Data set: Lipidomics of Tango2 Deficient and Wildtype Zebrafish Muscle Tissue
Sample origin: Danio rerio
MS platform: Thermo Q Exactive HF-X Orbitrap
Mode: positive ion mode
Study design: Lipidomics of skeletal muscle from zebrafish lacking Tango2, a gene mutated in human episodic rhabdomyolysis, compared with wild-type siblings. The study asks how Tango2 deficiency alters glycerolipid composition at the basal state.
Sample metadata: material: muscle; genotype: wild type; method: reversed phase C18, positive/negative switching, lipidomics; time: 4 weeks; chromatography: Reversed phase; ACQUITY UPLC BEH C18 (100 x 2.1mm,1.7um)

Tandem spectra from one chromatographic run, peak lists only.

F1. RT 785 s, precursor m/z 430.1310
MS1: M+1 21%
{"msms": [[430.1310, 639], [97.0112, 9999]]}

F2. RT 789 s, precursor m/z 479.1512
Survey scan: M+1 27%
{"msms": [[479.1518, 804], [97.0112, 9999]]}

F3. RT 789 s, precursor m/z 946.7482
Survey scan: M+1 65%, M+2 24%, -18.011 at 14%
{"msms": [[184.0734, 213], [146.9817, 207], [100.1126, 218], [74.0970, 327], [74.0607, 9999]]}

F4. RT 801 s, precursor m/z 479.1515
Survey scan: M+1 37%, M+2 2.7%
{"msms": [[479.1523, 692], [97.0112, 9999]]}

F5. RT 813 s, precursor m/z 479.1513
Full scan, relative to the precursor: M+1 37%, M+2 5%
{"msms": [[479.1514, 699], [215.5788, 304], [97.0112, 9999]]}

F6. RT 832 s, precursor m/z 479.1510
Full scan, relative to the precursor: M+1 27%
{"msms": [[479.1515, 722], [215.5723, 255], [97.0111, 9999]]}

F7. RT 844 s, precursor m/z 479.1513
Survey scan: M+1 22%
{"msms": [[479.1518, 741], [97.0112, 9999]]}

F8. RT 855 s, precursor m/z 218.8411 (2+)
{"msms": [[198.0718, 1819], [180.0431, 1460], [173.1334, 1658], [172.9927, 1983], [159.1171, 2056], [159.0203, 2424], [149.1326, 2276], [145.1022, 1430], [137.1336, 1374], [135.1169, 7489], [123.0809, 1608], [121.1016, 9999], [119.0862, 2460], [109.1021, 2085], [107.0860, 5503], [95.0860, 2674], [93.0706, 4357], [81.0705, 4444], [79.0550, 3243], [67.0549, 2815], [60.5895, 1822], [52.3124, 1509]]}

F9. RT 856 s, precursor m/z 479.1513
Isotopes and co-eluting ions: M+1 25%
{"msms": [[479.1515, 629], [97.0112, 9999]]}

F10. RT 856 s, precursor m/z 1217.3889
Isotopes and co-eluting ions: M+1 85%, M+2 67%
{"msms": [[369.1234, 828], [355.0703, 765], [313.1137, 613], [300.0625, 1567], [299.0620, 5825], [296.1042, 676], [295.1037, 2115], [285.0100, 446], [281.0517, 1031], [240.0960, 2092], [239.0953, 9999], [227.0226, 877], [226.0436, 1683], [225.0432, 8027], [222.0854, 1078], [221.0847, 4870], [184.0736, 998], [168.0565, 425], [167.0558, 3427], [150.0458, 425], [149.0451, 3745], [91.0578, 463]]}

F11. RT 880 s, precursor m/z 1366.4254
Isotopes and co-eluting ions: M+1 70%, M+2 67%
{"msms": [[369.1237, 826], [355.0706, 727], [313.1138, 593], [301.6855, 532], [301.0602, 845], [300.0633, 1204], [299.0621, 5556], [295.1036, 2066], [285.0095, 763], [281.0514, 1468], [241.0928, 1219], [240.0962, 2384], [239.0954, 9999], [227.0418, 740], [227.0224, 828], [226.0440, 1545], [225.0431, 8837], [223.0826, 508], [222.0853, 1207], [221.0847, 5522], [167.0558, 3347], [149.0451, 4343]]}

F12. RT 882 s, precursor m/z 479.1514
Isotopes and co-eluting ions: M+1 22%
{"msms": [[479.1518, 629], [215.5828, 290], [97.0112, 9999]]}

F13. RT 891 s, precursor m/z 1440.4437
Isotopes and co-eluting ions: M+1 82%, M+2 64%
{"msms": [[369.1240, 730], [359.0310, 452], [355.0706, 779], [313.1146, 646], [301.0611, 720], [300.0626, 1485], [299.0621, 5795], [295.1036, 2146], [285.0110, 583], [281.0515, 1496], [241.0924, 892], [240.0961, 2001], [239.0952, 9999], [227.0424, 523], [227.0198, 951], [226.0438, 1896], [225.0432, 9047], [222.0848, 1273], [221.0846, 5414], [167.0559, 2917], [150.0458, 619], [149.0451, 4218]]}

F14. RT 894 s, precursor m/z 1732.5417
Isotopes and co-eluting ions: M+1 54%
{"msms": [[712.2611, 606], [604.5396, 1601], [603.5364, 3064], [602.5234, 4675], [601.5203, 9999], [578.5236, 2995], [577.5198, 6420], [576.5080, 4445], [575.5042, 8793], [573.4883, 514], [551.5040, 586], [549.4883, 1224], [339.2890, 588], [265.2531, 1163], [263.2384, 881], [239.2370, 622], [163.1479, 500], [149.1330, 890], [137.1329, 592], [135.1170, 1250], [123.1174, 1274], [121.1015, 1346]]}

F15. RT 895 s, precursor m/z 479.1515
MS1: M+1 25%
{"msms": [[479.1523, 752], [215.5822, 272], [97.0112, 9999]]}

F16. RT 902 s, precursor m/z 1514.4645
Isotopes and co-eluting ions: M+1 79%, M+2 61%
{"msms": [[369.1230, 843], [359.0292, 485], [355.0701, 884], [313.1139, 449], [301.0598, 890], [300.0624, 1601], [299.0622, 5956], [295.1046, 1443], [285.0096, 642], [281.0517, 1344], [241.0926, 756], [240.0960, 2101], [239.0952, 9999], [227.0421, 475], [227.0195, 982], [226.0438, 1659], [225.0432, 8925], [222.0847, 1102], [221.0847, 5629], [167.0556, 2568], [150.0453, 546], [149.0452, 4514]]}

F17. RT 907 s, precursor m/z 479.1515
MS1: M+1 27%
{"msms": [[479.1521, 700], [97.0112, 9999]]}

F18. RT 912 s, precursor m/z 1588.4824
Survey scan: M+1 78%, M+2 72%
{"msms": [[369.1233, 729], [359.0281, 499], [355.0704, 1037], [313.1151, 559], [301.0598, 823], [300.0626, 1589], [299.0621, 6498], [295.1043, 1833], [285.0100, 843], [281.0509, 1550], [241.0914, 654], [240.0958, 1913], [239.0953, 9999], [227.0450, 684], [227.0194, 918], [226.0437, 1699], [225.0433, 9809], [222.0853, 1150], [221.0848, 6298], [167.0557, 2507], [150.0458, 502], [149.0451, 5551]]}

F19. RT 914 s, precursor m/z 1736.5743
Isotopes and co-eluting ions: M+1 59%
{"msms": [[712.3840, 389], [712.2494, 279], [605.5482, 345], [604.5391, 3535], [603.5356, 6620], [578.5237, 4653], [578.4282, 322], [577.5196, 9999], [575.5021, 406], [552.5103, 345], [551.5024, 580], [339.2889, 362], [266.2569, 306], [265.2533, 1313], [247.2421, 422], [239.2372, 492], [151.1479, 255], [149.1324, 423], [137.1325, 315], [135.1166, 754], [123.1169, 617], [121.1017, 836]]}

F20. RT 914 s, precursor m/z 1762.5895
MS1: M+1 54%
{"msms": [[605.5483, 264], [604.5389, 5292], [603.5358, 9999], [601.5175, 311], [578.5234, 2024], [577.5198, 4636], [575.5057, 246], [339.2893, 321], [266.2572, 208], [265.2530, 1449], [247.2411, 448], [165.1642, 222], [151.1483, 255], [149.1329, 446], [135.1171, 754], [123.1173, 389], [121.1013, 957]]}

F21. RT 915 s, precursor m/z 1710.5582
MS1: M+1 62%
{"msms": [[605.5498, 294], [604.5380, 1584], [603.5349, 2805], [578.5231, 4885], [577.5197, 9999], [575.4984, 231], [552.5041, 996], [551.5031, 2734], [549.4918, 341], [301.6992, 258], [265.2523, 644], [247.2430, 281], [239.2380, 575], [215.1285, 274], [215.1062, 924], [215.0847, 771], [215.0595, 221], [149.1330, 302], [135.1171, 518], [123.1171, 305], [121.1017, 431]]}

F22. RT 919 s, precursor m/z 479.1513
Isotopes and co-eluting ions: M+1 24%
{"msms": [[479.1516, 725], [97.0112, 9999]]}

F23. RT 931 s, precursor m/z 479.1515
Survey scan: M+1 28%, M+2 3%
{"msms": [[479.1519, 845], [214.9957, 332], [97.0112, 9999]]}

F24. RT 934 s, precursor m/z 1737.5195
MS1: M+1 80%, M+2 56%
{"msms": [[369.1218, 581], [359.0282, 557], [355.0697, 861], [313.1134, 533], [301.0594, 917], [300.0627, 1869], [299.0620, 5717], [295.1034, 1424], [285.0096, 715], [281.0514, 1027], [241.0926, 1123], [240.0958, 2512], [239.0952, 9999], [227.0415, 748], [227.0218, 883], [226.0436, 1892], [225.0432, 8461], [222.0853, 1006], [221.0847, 4130], [167.0556, 3112], [150.0448, 503], [149.0451, 3823]]}

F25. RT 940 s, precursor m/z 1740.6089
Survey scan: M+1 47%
{"msms": [[712.7461, 451], [712.6044, 572], [606.5546, 4668], [605.5514, 9999], [604.5398, 572], [603.5304, 1088], [580.5397, 4421], [579.5355, 8710], [578.5237, 3811], [577.5197, 8110], [552.5080, 477], [551.5031, 1546], [267.2694, 557], [265.2526, 1311], [247.2435, 507], [239.2381, 1033], [151.1491, 329], [149.1334, 402], [137.1329, 425], [135.1176, 663], [123.1175, 953], [121.1018, 870]]}

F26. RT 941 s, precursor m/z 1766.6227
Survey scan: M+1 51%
{"msms": [[632.5696, 401], [631.5611, 806], [607.5649, 381], [606.5538, 4689], [605.5513, 9999], [604.5374, 1944], [603.5354, 3923], [580.5406, 1428], [579.5358, 3281], [578.5233, 1797], [577.5196, 3564], [551.5025, 330], [339.2892, 246], [293.2852, 257], [267.2678, 256], [265.2525, 1158], [247.2442, 357], [239.2388, 383], [149.1329, 444], [137.1329, 354], [135.1170, 973], [123.1175, 671]]}

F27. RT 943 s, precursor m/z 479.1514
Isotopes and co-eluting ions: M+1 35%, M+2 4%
{"msms": [[479.1514, 699], [97.0112, 9999]]}

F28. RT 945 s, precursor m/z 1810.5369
{"msms": [[369.1221, 530], [359.0287, 745], [355.0706, 1025], [313.1126, 505], [301.0594, 547], [300.0630, 1477], [299.0618, 6318], [295.1034, 1610], [285.0101, 765], [281.0514, 1360], [241.0932, 492], [240.0961, 1598], [239.0952, 9999], [227.0201, 853], [226.0436, 1503], [225.0431, 9813], [222.0855, 858], [221.0847, 5600], [207.0324, 566], [167.0556, 2566], [150.0453, 481], [149.0450, 4787]]}

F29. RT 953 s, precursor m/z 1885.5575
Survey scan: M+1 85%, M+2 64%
{"msms": [[369.1235, 655], [359.0294, 577], [355.0699, 947], [313.1140, 537], [301.0605, 867], [300.0627, 1758], [299.0619, 6293], [295.1035, 1283], [285.0097, 859], [281.0514, 1037], [241.0923, 982], [240.0960, 2209], [239.0952, 9999], [227.0413, 634], [227.0217, 953], [226.0434, 1985], [225.0431, 8969], [222.0852, 893], [221.0846, 4277], [167.0556, 3208], [150.0448, 400], [149.0450, 3813]]}

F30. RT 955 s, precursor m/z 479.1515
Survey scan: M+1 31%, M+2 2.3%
{"msms": [[479.1516, 791], [214.9899, 334], [97.0112, 9999]]}

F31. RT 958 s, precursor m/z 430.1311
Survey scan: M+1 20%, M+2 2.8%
{"msms": [[430.1310, 585], [97.0112, 9999]]}

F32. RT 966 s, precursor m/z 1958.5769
{"msms": [[369.1223, 577], [359.0288, 679], [355.0700, 956], [313.1140, 531], [301.0602, 405], [300.0627, 1289], [299.0620, 6479], [296.1043, 335], [295.1035, 1371], [285.0095, 833], [281.0515, 897], [241.0927, 431], [240.0960, 1643], [239.0952, 9999], [227.0222, 1161], [226.0436, 1254], [225.0431, 9057], [222.0853, 588], [221.0847, 3877], [168.0559, 342], [167.0556, 3647], [149.0451, 2844]]}

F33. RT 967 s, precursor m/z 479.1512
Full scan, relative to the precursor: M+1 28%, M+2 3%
{"msms": [[479.1522, 837], [97.0112, 9999]]}

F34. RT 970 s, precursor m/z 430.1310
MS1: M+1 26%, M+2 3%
{"msms": [[430.1317, 537], [97.0112, 9999]]}

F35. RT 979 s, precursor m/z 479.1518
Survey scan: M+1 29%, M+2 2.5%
{"msms": [[479.1507, 825], [97.0112, 9999]]}

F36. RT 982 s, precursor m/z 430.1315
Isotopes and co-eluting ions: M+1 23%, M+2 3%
{"msms": [[430.1317, 669], [215.0800, 331], [97.0112, 9999]]}

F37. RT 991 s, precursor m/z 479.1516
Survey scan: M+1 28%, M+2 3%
{"msms": [[479.1520, 807], [214.9908, 298], [97.0112, 9999]]}

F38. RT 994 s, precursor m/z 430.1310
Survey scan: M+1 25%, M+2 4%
{"msms": [[430.1318, 569], [97.0112, 9999]]}

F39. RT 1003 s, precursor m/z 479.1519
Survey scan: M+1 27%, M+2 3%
{"msms": [[479.1516, 814], [215.0023, 361], [214.9766, 227], [97.0112, 9999]]}

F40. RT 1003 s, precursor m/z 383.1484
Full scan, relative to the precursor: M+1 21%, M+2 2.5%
{"msms": [[383.1482, 9999], [363.1419, 1421], [343.1357, 2885], [327.0780, 183], [210.0901, 115], [109.1016, 96], [100.1126, 63], [95.0861, 98], [81.0706, 168], [71.0860, 61], [60.9404, 87], [57.0706, 119]]}

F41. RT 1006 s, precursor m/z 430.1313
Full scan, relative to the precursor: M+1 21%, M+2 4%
{"msms": [[430.1309, 588], [97.0112, 9999]]}

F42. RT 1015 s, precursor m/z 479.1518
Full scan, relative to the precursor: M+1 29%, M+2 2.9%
{"msms": [[479.1520, 890], [216.3530, 308], [97.0112, 9999]]}

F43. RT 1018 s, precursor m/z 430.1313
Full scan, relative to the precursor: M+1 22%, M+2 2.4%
{"msms": [[430.1315, 571], [215.0678, 264], [97.0112, 9999]]}

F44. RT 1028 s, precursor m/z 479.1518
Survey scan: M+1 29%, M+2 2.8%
{"msms": [[479.1524, 792], [97.0112, 9999]]}

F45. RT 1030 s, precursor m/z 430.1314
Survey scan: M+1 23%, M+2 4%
{"msms": [[430.1313, 588], [215.0839, 348], [97.0112, 9999]]}

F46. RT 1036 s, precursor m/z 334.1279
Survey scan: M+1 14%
{"msms": [[334.1277, 3713], [314.1214, 7494], [294.1152, 9999], [274.1094, 377]]}

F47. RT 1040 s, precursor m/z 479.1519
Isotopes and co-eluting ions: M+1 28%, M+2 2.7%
{"msms": [[479.1516, 815], [97.0112, 9999]]}

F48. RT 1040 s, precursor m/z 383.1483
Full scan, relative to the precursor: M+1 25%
{"msms": [[383.1482, 9999], [363.1419, 1290], [343.1358, 2746], [327.0787, 232], [210.0897, 75], [109.1015, 62], [100.1127, 70], [95.0860, 80], [81.0705, 210], [60.9408, 56], [57.0706, 102]]}

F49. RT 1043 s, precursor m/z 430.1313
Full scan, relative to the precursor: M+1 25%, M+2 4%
{"msms": [[430.1314, 548], [215.0733, 386], [97.0111, 9999]]}

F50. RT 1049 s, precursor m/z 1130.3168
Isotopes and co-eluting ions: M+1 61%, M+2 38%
{"msms": [[429.0893, 1743], [415.0375, 1065], [361.0271, 2339], [360.0288, 3398], [359.0286, 7319], [357.0675, 2607], [356.0717, 2605], [355.0699, 6962], [344.9763, 1312], [301.0605, 2060], [300.0629, 3081], [299.0619, 9999], [285.0102, 3725], [281.0523, 1351], [240.0962, 2033], [239.0951, 8500], [226.0432, 1305], [225.0433, 5556], [221.0844, 3029], [167.0557, 5351], [149.0450, 3100], [91.0579, 4416]]}

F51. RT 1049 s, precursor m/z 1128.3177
{"msms": [[704.2048, 473], [429.0893, 2666], [418.9943, 1576], [415.0389, 1710], [400.9865, 627], [373.0801, 457], [359.0286, 8842], [355.0704, 7900], [344.9773, 1708], [342.9984, 441], [341.0151, 964], [299.0620, 9999], [295.1053, 493], [285.0102, 3755], [281.0526, 1279], [239.0953, 8222], [227.0235, 651], [225.0433, 5102], [221.0846, 2900], [167.0557, 5161], [149.0452, 2805], [91.0580, 3696]]}

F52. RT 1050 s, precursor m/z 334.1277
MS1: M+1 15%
{"msms": [[334.1277, 3676], [314.1214, 7939], [294.1152, 9999], [274.1094, 341]]}

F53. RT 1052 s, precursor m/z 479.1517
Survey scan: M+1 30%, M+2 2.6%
{"msms": [[479.1510, 727], [97.0112, 9999]]}

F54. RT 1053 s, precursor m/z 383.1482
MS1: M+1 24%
{"msms": [[383.1481, 9999], [363.1418, 1410], [343.1356, 2856], [327.0775, 128], [210.0891, 139], [95.0860, 58], [81.0705, 131], [57.0706, 59]]}

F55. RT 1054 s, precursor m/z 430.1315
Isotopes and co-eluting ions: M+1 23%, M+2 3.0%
{"msms": [[430.1313, 581], [215.0777, 402], [97.0112, 9999]]}

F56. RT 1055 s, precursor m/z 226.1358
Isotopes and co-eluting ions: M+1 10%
{"msms": [[226.1358, 9999], [218.7645, 56], [208.1248, 87], [151.0882, 74], [94.0657, 54]]}

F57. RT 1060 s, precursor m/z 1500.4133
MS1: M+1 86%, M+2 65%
{"msms": [[702.2570, 985], [429.0887, 1214], [415.0360, 995], [360.0297, 1953], [359.0290, 5908], [357.0666, 948], [356.0722, 1415], [355.0696, 5087], [344.9761, 1199], [341.0185, 893], [301.0605, 1090], [300.0619, 2527], [299.0620, 9999], [285.0105, 3064], [281.0527, 1177], [240.0967, 1759], [239.0955, 8583], [226.0436, 1078], [225.0430, 5507], [221.0845, 2639], [167.0558, 5141], [149.0450, 2859]]}

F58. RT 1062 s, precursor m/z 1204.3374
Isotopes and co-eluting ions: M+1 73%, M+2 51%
{"msms": [[429.0898, 1614], [415.0378, 1401], [361.0266, 2236], [360.0294, 2895], [359.0288, 7118], [357.0682, 1604], [356.0698, 2236], [355.0706, 5312], [301.0597, 2148], [300.0629, 2571], [299.0623, 9999], [285.0112, 2846], [240.0960, 1548], [239.0953, 7919], [226.0432, 1209], [225.0432, 6552], [221.0850, 2055], [216.9033, 1714], [216.8766, 1089], [167.0557, 5610], [149.0451, 2614], [91.0580, 3464]]}

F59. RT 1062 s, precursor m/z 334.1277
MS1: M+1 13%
{"msms": [[334.1279, 3481], [314.1216, 7509], [294.1153, 9999], [274.1095, 391]]}

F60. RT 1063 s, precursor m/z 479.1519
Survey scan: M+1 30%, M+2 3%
{"msms": [[479.1513, 805], [97.0112, 9999]]}

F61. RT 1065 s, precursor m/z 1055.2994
{"msms": [[429.0886, 856], [418.9927, 964], [416.0392, 1027], [415.0371, 1898], [360.0293, 3037], [359.0289, 5869], [356.0714, 4087], [355.0703, 7695], [344.9768, 1499], [300.0631, 3369], [299.0620, 9999], [285.0101, 3513], [281.0507, 1693], [240.0961, 1913], [239.0951, 7304], [226.0444, 1269], [225.0430, 5180], [221.0849, 2448], [167.0557, 4846], [149.0450, 3081], [91.0579, 4204], [73.0475, 5356]]}

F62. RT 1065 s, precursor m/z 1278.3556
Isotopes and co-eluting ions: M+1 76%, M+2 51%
{"msms": [[705.8943, 1172], [429.0919, 1108], [415.0401, 1318], [361.0276, 1670], [360.0297, 2419], [359.0296, 5864], [357.0682, 1897], [356.0703, 2378], [355.0691, 6288], [344.9790, 1399], [301.0596, 1878], [300.0630, 3159], [299.0617, 9999], [285.0100, 2761], [281.0526, 1236], [240.0969, 1855], [239.0952, 9623], [225.0429, 5312], [221.0852, 3510], [167.0557, 5771], [149.0451, 2237], [91.0580, 2162]]}

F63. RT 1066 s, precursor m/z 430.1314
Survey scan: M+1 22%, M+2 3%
{"msms": [[430.1315, 542], [215.0843, 316], [97.0112, 9999]]}
